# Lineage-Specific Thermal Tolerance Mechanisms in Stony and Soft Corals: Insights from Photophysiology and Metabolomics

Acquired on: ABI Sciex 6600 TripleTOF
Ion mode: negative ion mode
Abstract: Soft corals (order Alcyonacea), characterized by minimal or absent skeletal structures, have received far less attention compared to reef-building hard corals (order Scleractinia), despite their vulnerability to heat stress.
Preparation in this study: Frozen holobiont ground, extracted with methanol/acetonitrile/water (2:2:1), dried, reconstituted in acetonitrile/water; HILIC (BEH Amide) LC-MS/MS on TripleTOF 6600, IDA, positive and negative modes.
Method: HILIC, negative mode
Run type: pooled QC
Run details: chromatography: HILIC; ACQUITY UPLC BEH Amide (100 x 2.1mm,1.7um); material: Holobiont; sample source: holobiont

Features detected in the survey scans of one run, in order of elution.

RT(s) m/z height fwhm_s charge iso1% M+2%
35 403.157 6.0e4 3 - - -
35 245.056 5.6e4 3 - - -
36 761.517 6.9e5 3 1 49 -
36 248.018 3.5e5 3 - - -
36 389.287 2.9e5 3 - - -
36 256.080 2.7e5 4 - - -
36 169.013 2.4e5 2 - - -
36 214.070 1.9e5 3 - - -
36 364.112 1.7e5 5 - - -
36 357.169 1.5e5 3 - - -
36 285.071 1.2e5 3 - - -
36 267.096 1.0e5 5 - - -
36 61.988 8.4e4 5 - - -
36 184.060 7.1e4 4 - - -
36 741.270 5.2e4 4 - - -
36 769.294 4.8e4 6 - - -
37 392.142 7.0e5 3 - - -
37 234.123 2.7e5 4 - - -
37 278.112 2.5e5 5 - - -
37 254.065 1.4e5 6 - - -
37 198.039 1.4e5 3 - - -
37 239.066 1.3e5 4 - - -
37 207.112 1.1e5 4 - - -
37 161.071 1.0e5 3 - - -
37 343.155 9.6e4 3 - - -
37 188.081 8.7e4 4 - - -
37 656.446 7.6e4 4 - - -
37 307.092 6.3e4 7 - - -
37 728.238 4.4e4 3 - - -
37 765.476 1.5e6 2 1 44 -
37 536.295 1.4e6 2 - - -
37 763.462 1.3e6 2 - - -
37 564.326 1.3e6 2 1 31 -
37 399.138 1.1e6 3 - - -
37 313.102 8.0e5 4 1 16 -
37 283.092 6.8e5 3 - - -
37 757.505 6.0e5 2 1 42 -
37 877.565 3.8e5 3 1 51 -
37 793.503 3.4e5 2 - - -
37 524.183 3.1e5 3 1 30 -
